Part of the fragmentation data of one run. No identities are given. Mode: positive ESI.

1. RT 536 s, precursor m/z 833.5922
830.060 100
829.553 69
175.131 55
830.557 53
244.166 47
621.414 44
117.092 37
186.122 34
447.290 33
679.462 32
273.185 31
505.336 30
157.121 28
831.060 28
226.954 25
302.205 24
563.382 20
101.098 19
389.246 19
331.233 18
215.146 18
235.159 17

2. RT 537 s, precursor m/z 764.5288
764.528 100
762.872 12
744.847 10
762.534 9
745.185 8
762.188 5
226.953 4
158.964 4
745.522 3
216.924 3
81.032 3
247.831 3
761.880 3
430.916 3
496.330 3
737.508 3
505.343 3
679.444 3
380.746 3
467.817 3
87.047 2
101.072 2

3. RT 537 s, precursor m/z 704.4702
704.470 100
365.136 12
226.951 10
362.925 7
498.901 7
701.487 7
430.923 5
702.487 5
158.964 5
701.985 5
184.888 3
306.207 3
700.941 3
681.457 3
702.379 3
177.117 3
679.451 2
701.582 2
473.362 2
700.907 2
294.944 2
322.226 2

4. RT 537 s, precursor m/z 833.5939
830.062 100
829.559 78
830.563 77
117.090 35
505.339 33
831.068 22
302.206 21
186.126 20
244.167 20
273.186 19
621.416 17
737.506 17
331.227 16
679.459 16
831.558 15
215.147 14
389.252 14
233.174 13
563.369 13
360.253 12
226.954 11
175.133 10

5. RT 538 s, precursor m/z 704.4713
704.472 100
226.952 26
365.140 25
430.910 20
701.504 12
702.506 10
158.964 6
366.140 6
681.968 6
206.137 5
162.997 4
701.999 4
184.891 4
498.909 4
284.813 4
670.443 3
660.472 3
101.101 3
200.952 3
230.945 3
352.804 3
417.221 3

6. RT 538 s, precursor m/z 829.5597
829.562 100
215.146 14
505.329 12
117.094 11
679.473 11
99.082 11
807.065 11
806.565 10
226.951 10
447.296 9
244.165 9
621.415 8
389.250 8
233.171 7
186.124 7
827.581 7
175.133 7
273.182 6
184.890 5
563.381 5
87.046 4
264.180 4

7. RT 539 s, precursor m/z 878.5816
844.583 100
845.085 91
845.594 46
846.090 14
843.572 12
844.077 9
878.593 8
874.605 7
875.622 6
226.952 6
277.217 6
875.101 6
561.414 5
822.563 5
562.417 4

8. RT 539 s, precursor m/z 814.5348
814.538 100
812.559 14
812.069 10
792.030 6
87.043 5
792.536 4
791.533 4
258.166 3
200.117 2
150.126 2
811.554 2
811.660 2
763.852 2
762.503 2
679.604 2
811.603 2
226.948 2
810.635 2
101.097 1
589.375 1
812.961 1
215.153 1

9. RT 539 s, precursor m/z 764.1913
764.191 100
762.537 8
226.955 6
247.827 6
745.182 5
505.342 4
87.045 4
389.253 4
351.229 3
506.331 3
737.498 3
284.811 3
744.845 3
101.073 3
313.195 2
467.315 2
719.517 2
371.243 2
158.965 2
466.297 2
244.161 2
745.511 2

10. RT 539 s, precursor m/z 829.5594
829.559 100
807.073 13
827.577 11
806.558 9
175.132 9
679.457 8
795.544 7
827.077 6
244.162 6
807.557 5
273.183 5
117.093 5
158.963 4
447.290 4
826.602 4
505.328 4
115.073 4
826.633 4
826.558 4
284.810 4
503.317 4
184.891 4

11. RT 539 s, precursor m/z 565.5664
282.278 100
310.310 88
565.570 66
327.335 15
283.282 15
562.415 14
311.321 13
309.322 12
281.296 12
226.952 11
90.976 11
563.374 10
299.305 8
362.923 8
563.336 8
273.182 7
563.427 7
158.960 6
312.318 6
447.290 6
81.033 5
331.211 5

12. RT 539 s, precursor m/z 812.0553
812.064 100
791.536 96
87.044 94
792.039 42
792.527 39
808.550 39
764.526 28
810.547 26
337.107 25
809.572 25
226.949 24
652.581 20
258.161 19
99.079 18
728.509 18
587.549 17
678.600 17
808.036 17
808.219 17
365.134 17
765.185 17
158.966 16

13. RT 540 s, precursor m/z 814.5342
814.534 100
812.061 10
812.562 10
791.537 8
792.038 5
87.044 3
229.140 2
200.121 2
762.499 2
792.527 2
811.614 2
678.601 2
337.104 1
769.035 1
811.571 1
728.472 1
158.964 1
226.952 1
812.640 1
764.540 1
812.449 1
763.510 1

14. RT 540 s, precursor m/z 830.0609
830.057 100
764.570 17
807.053 14
765.569 13
226.949 12
827.568 9
827.596 9
273.188 7
175.135 7
679.456 7
302.212 7
186.122 6
244.166 6
621.420 6
87.046 6
505.335 5
157.121 5
806.546 5
826.591 5
827.083 5
795.534 5
215.144 4

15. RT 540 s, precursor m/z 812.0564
812.059 100
791.533 91
87.043 88
809.566 48
792.529 44
792.039 42
764.189 38
365.138 35
793.027 28
355.246 22
117.090 21
793.522 21
678.600 19
808.547 18
763.014 17
467.805 17
762.518 17
765.200 16
809.658 15
764.531 15
233.174 14
808.591 14

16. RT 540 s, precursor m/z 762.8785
762.875 100
226.950 73
496.821 56
737.502 56
583.391 55
389.240 53
284.810 52
157.123 49
744.838 47
554.881 41
563.376 41
679.455 41
87.043 40
603.410 39
81.030 38
745.169 38
729.010 36
313.192 36
759.202 35
117.090 34
286.869 34
364.249 34

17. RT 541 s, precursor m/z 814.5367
814.537 100
812.560 12
812.061 11
791.537 7
792.039 5
87.045 3
762.506 2
811.621 2
793.545 2
792.531 1
678.606 1
229.148 1
764.538 1
763.024 1
337.099 1
81.031 1
226.954 1
115.076 1
255.150 1
691.460 1
811.546 1
475.277 1

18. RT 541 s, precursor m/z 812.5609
792.039 100
791.531 82
812.561 55
792.542 40
87.044 38
763.011 28
809.592 26
678.608 19
808.560 18
229.145 17
762.512 16
313.199 16
226.950 15
741.561 15
764.527 15
769.027 13
809.541 13
184.890 13
739.535 13
810.556 13
145.090 13
763.848 12

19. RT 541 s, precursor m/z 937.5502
937.554 100
935.540 66
226.949 19
807.416 13
765.551 7
184.887 7
933.663 6
677.287 5
881.497 5
879.468 5
767.420 5
933.712 5
323.147 4
264.167 4
362.927 4
252.882 4
634.885 3
751.354 3
675.498 3
882.518 3
767.610 3
779.412 3

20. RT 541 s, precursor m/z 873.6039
873.604 100
844.584 18
845.080 11
871.634 10
845.596 6
226.952 6
871.125 4
184.891 4
846.080 3
678.593 3
430.909 3
870.584 3
832.537 3
869.590 2
362.936 2
566.903 2
790.534 2
243.946 2
736.826 2
822.914 2
389.253 2
844.119 2

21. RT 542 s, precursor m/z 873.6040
873.605 100
844.576 7
226.952 6
871.121 5
871.573 4
871.617 3
845.069 3
394.793 3
845.108 3
845.583 3
158.963 2
566.889 2
869.635 2
871.685 2
430.918 2
795.540 2
870.581 2
200.956 2
272.191 2
498.890 2
175.132 2
870.159 2

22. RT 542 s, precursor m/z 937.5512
937.552 100
935.540 26
807.417 10
226.950 10
881.492 10
251.128 6
158.964 5
879.481 5
779.420 5
723.346 4
751.355 4
805.398 4
764.564 4
882.505 4
613.413 3
677.282 3
634.872 3
362.926 3
765.562 3
294.941 3
910.152 3
566.937 3

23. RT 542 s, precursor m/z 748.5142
748.519 100
745.180 90
745.513 79
744.847 57
745.850 32
678.606 15
746.526 13
746.173 13
99.081 8
175.134 7
746.403 6
563.384 6
746.016 5
389.250 5
264.196 5
744.964 5
713.418 5
226.952 4
741.673 4
412.044 4
331.250 4
487.324 4

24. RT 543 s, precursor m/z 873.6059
873.606 100
871.132 7
871.631 6
844.583 4
845.092 3
226.949 3
871.077 2
273.188 2
117.089 1
186.124 1
870.574 1
870.615 1
362.936 1
337.105 1
870.676 1
796.540 1
293.210 1
175.127 1
371.237 1
679.471 1
598.387 1
563.385 1

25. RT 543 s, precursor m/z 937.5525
937.550 100
935.542 19
807.410 11
881.486 11
226.949 8
751.358 7
251.123 5
808.432 5
779.418 5
935.706 4
933.626 4
362.940 4
158.965 3
277.143 3
695.300 3
879.502 3
589.470 3
882.499 3
216.924 3
649.291 3
265.139 2
396.026 2

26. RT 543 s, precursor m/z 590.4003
587.552 100
588.553 52
590.401 41

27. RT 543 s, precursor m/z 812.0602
812.057 100
791.532 65
792.039 58
792.538 46
87.043 44
763.004 24
793.033 23
809.602 20
762.519 18
150.126 17
473.274 16
226.954 15
678.595 14
808.524 14
764.531 13
763.517 12
764.206 12
337.109 11
739.507 11
807.505 11
768.523 11
260.243 11

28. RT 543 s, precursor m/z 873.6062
873.603 100
871.631 9
871.122 6
226.952 1
117.089 1
566.889 1
175.136 1
244.170 1
430.911 1
845.071 1
331.222 1
863.111 1
869.650 1
870.599 1
870.105 1
871.281 1
871.357 1
844.593 1
362.927 1
302.213 1
870.557 1
592.272 1

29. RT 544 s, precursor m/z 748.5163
748.516 100
745.180 40
744.850 28
745.511 25
745.862 15
746.039 11
746.525 6
226.946 5
200.953 5
746.186 4
264.182 4
252.880 4
728.787 4
108.086 4
505.341 3
262.255 3
671.743 3
701.053 3
293.199 3
618.213 3
728.999 3
744.507 3

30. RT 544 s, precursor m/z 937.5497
937.552 100
226.951 10
935.538 10
807.426 8
851.575 5
765.571 5
634.888 5
881.483 4
882.493 4
808.425 3
621.462 3
764.571 3
705.364 3
430.904 3
677.280 3
751.355 2
766.561 2
566.877 2
874.091 2
413.037 2
933.674 2
321.135 2

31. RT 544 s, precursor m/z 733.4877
733.498 100
226.953 23
731.022 16
731.513 14
430.914 12
710.481 9
362.929 8
438.284 7
158.964 7
421.243 6
380.250 6
710.996 6
730.608 6
686.791 6
730.574 6
87.043 6
240.148 6
184.888 5
305.878 5
365.127 5
729.993 5
313.196 5

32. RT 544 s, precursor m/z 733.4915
733.490 100
731.517 14
731.016 13
226.955 12
430.908 10
730.554 6
496.333 5
99.082 5
422.235 5
177.127 5
681.967 5
729.547 5
337.108 4
345.235 4
731.469 4
117.089 4
157.127 4
252.875 4
731.613 4
273.181 4
709.149 4
731.097 4

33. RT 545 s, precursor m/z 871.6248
871.629 100
226.952 32
737.497 27
563.383 27
505.335 25
621.424 24
99.082 23
117.092 21
853.587 21
795.536 18
868.647 18
175.130 16
448.308 14
389.256 14
868.534 14
244.164 14
430.913 13
564.369 13
293.695 13
445.285 13
869.618 13
835.575 12

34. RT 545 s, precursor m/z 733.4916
733.490 100
731.518 13
226.949 11
430.915 10
206.138 7
731.032 5
730.526 5
476.270 4
710.478 4
710.999 4
681.944 3
359.223 3
505.352 3
87.047 3
711.503 3
115.074 2
325.211 2
243.941 2
710.616 2
601.329 2
700.946 2
682.473 2

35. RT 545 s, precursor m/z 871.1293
871.134 100
226.953 60
737.504 31
621.415 30
795.547 27
563.380 26
505.339 25
679.464 24
389.257 23
868.652 23
87.043 21
738.505 20
853.592 18
273.187 17
244.162 16
447.305 15
186.127 14
796.548 13
868.059 13
81.031 13
430.919 13
869.598 12

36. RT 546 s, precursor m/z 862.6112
859.079 100
859.585 65
858.576 59
447.294 34
175.132 31
679.464 29
302.206 24
563.381 23
389.248 23
621.421 21
186.124 20
215.146 19
860.086 19
835.580 18
244.160 17
99.082 17
795.550 16
233.176 15
117.092 15
853.591 14
505.328 13
841.596 13

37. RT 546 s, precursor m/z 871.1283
871.128 100
563.376 24
226.951 22
117.091 21
679.462 20
621.426 17
868.655 17
737.503 16
795.544 11
447.295 10
175.132 9
273.186 9
503.319 9
505.339 8
867.579 8
186.123 8
389.250 8
622.417 8
271.154 8
331.208 7
864.619 7
362.926 7

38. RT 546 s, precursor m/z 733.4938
733.495 100
731.519 16
226.954 12
157.124 10
731.020 9
729.571 8
710.985 5
698.463 5
421.235 5
430.910 5
710.478 4
81.031 4
362.924 4
371.239 4
158.966 4
150.128 3
115.074 3
730.563 3
689.466 3
711.491 3
366.252 3
380.738 3

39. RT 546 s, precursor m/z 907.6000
874.108 100
873.606 89
874.612 70
875.108 20
872.602 9
907.604 7
873.088 7
430.917 6
875.601 5
903.647 5

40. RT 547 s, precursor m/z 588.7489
389.254 100
81.030 94
117.092 72
583.072 68
447.290 63
505.347 59
247.829 56
273.189 50
409.265 46
267.180 46
215.147 44
546.310 40
184.886 39
387.227 39
554.356 37
443.360 35
563.397 35
379.258 33
101.095 32
244.168 31
574.315 31

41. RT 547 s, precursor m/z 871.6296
871.629 100
679.458 21
737.504 20
563.377 20
117.092 18
447.292 15
505.336 14
795.545 13
621.423 12
226.952 12
853.591 11
561.366 11
862.623 10
868.648 10
430.912 9
273.187 9
158.965 9
331.230 8
869.644 8
735.482 7
389.250 7
503.318 7

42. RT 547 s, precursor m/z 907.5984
874.111 100
873.605 94
874.611 49
875.111 13
873.101 12
226.951 11
875.612 10
872.593 10
907.610 6
874.028 6
873.526 6
430.909 5

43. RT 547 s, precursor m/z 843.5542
843.562 100
841.577 25
841.913 19
840.896 12
841.236 10
820.571 9
841.089 9
226.951 6
821.072 6
821.549 6
841.662 5
840.608 4
525.362 3
764.194 3
842.004 3
87.046 3
117.093 3
764.866 3
839.575 3
779.582 2
822.063 2
839.537 2

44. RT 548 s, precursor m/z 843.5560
843.558 100
841.581 27
841.914 20
841.076 12
820.553 6
841.227 5
821.047 4
87.044 3
821.558 3
840.911 3
840.598 3
226.951 3
841.659 2
840.262 2
822.592 2
814.541 2
823.212 2
840.560 2
839.576 2
841.329 2
822.232 2
764.527 1

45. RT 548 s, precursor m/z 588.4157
563.370 100
267.181 99
117.090 96
447.284 82
496.325 78
505.329 77
247.826 71
81.030 68
233.173 64
184.889 62
273.191 57
157.121 55
158.966 55
186.123 54
438.287 53
157.100 52
175.133 51
409.261 51
487.323 50
438.788 49

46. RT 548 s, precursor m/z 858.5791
858.580 100
855.642 17
835.579 13
856.612 11
856.095 11
679.462 10
117.090 8
853.600 8
157.121 7
621.421 7
273.187 7
856.666 7
244.167 7
233.177 6
331.231 6
284.815 6
447.292 6
505.338 6
563.382 5
836.585 5
115.074 5
206.139 5

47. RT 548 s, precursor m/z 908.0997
873.602 100
874.107 79
874.609 45
875.109 12
226.951 12
875.605 5
905.663 5
873.107 4
158.963 4

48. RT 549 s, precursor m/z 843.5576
843.558 100
841.583 17
841.919 11
841.081 10
820.554 5
821.064 4
841.232 3
841.662 2
821.566 2
87.045 2
226.953 2
840.913 2
839.576 2
840.257 1
287.185 1
822.583 1
841.798 1
842.025 1
764.875 1
203.130 1
791.540 1
840.592 1

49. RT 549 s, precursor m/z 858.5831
858.581 100
855.660 24
836.086 11
856.101 9
836.579 8
856.606 8
679.474 8
215.148 7
795.550 6
835.574 6
447.302 6
856.650 6
621.420 6
115.076 5
563.383 5
233.176 5
273.189 5
244.164 5
505.333 5
389.258 5
331.229 4
837.086 4

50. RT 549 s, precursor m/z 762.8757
762.874 100
158.963 65
737.505 58
525.352 50
99.080 45
496.330 43
583.399 42
467.301 41
679.457 40
621.432 39
175.132 36
612.417 35
313.198 34
757.215 31
409.272 30
505.344 30
643.428 28
661.453 25
430.904 24
267.175 23

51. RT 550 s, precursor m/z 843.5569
843.558 100
841.584 19
841.922 8
821.060 6
841.079 6
820.562 5
821.556 3
841.233 2
840.598 2
87.044 2
839.607 2
226.949 2
841.689 1
814.538 1
840.277 1
764.196 1
840.905 1
791.521 1
475.291 1
792.536 1
797.555 1
341.189 1

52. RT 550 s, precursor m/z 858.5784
858.584 100
835.575 14
855.649 12
836.085 11
505.330 9
447.289 8
795.544 8
856.666 7
226.949 7
856.605 7
117.090 6
360.246 5
679.465 5
302.713 5
389.251 5
244.164 5
856.105 5
563.365 4
331.228 4
836.587 4
621.432 4
302.212 4

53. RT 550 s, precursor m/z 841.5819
841.582 100
820.552 68
821.055 60
87.044 24
821.551 24
798.043 19
791.541 18
226.949 17
838.596 12
839.624 12
797.546 11
792.042 11
822.571 10
838.504 10
839.550 10
184.891 9
763.504 9
545.356 9
764.188 8
399.242 8
837.531 8
837.579 8

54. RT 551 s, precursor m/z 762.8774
762.876 100
467.310 50
226.951 43
496.339 42
447.296 37
737.497 32
267.177 30
525.353 29
759.240 26
117.091 25
409.263 24
438.296 24
389.267 24
115.076 23
583.386 22
679.451 22
583.899 21
506.339 21
554.376 21
325.216 20
380.252 20
448.300 20

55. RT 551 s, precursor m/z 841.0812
841.083 100
820.552 91
821.050 79
821.558 42
791.551 25
87.044 22
226.950 19
792.037 18
822.053 18
792.549 18
764.189 14
837.556 14
838.581 13
475.295 12
797.535 11
837.624 11
158.966 11
258.162 11
800.034 11
357.190 11
765.194 10
603.412 10

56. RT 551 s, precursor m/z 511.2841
142.939 100
511.284 17
509.596 16
236.942 15
218.924 14
242.848 14
145.085 13
160.947 11
216.919 10
419.310 10
508.576 9
243.938 9
345.235 9
445.238 9
227.200 9
233.071 8
236.996 8
464.815 8
128.953 8
463.259 8
446.807 8
147.079 7

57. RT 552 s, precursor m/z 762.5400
762.545 100
467.310 49
563.385 46
679.457 43
447.292 42
233.176 35
226.952 34
525.346 33
438.292 31
759.516 29
325.215 28
351.218 28
739.517 28
496.333 28
175.132 27
612.408 26
101.070 25
99.082 25
409.766 25
387.236 24
505.338 24
117.089 23

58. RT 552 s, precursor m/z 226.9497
90.977 100
158.964 26

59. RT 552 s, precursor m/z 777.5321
777.533 100
775.600 11
773.857 11
775.550 8
774.531 7
226.949 6
773.511 6
738.515 5
773.556 5
470.533 4
158.960 4
200.951 4
447.306 4
774.589 3
87.031 3
160.139 3
775.478 3
493.125 3
330.203 3
467.548 3
287.271 3
503.306 3

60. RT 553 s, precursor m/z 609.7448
609.748 100
590.067 12
337.101 9
590.401 7
591.064 6
607.515 6
590.742 6
186.125 5
184.891 4
336.929 4
606.534 4
607.778 4
341.152 4
429.295 4
607.456 4
371.878 3
607.002 3
409.263 3
200.869 3
606.389 3
267.173 3
602.842 3

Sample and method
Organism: Homo sapiens
Acquired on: maXis
Run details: material: feces
Title: Danone fermentation study
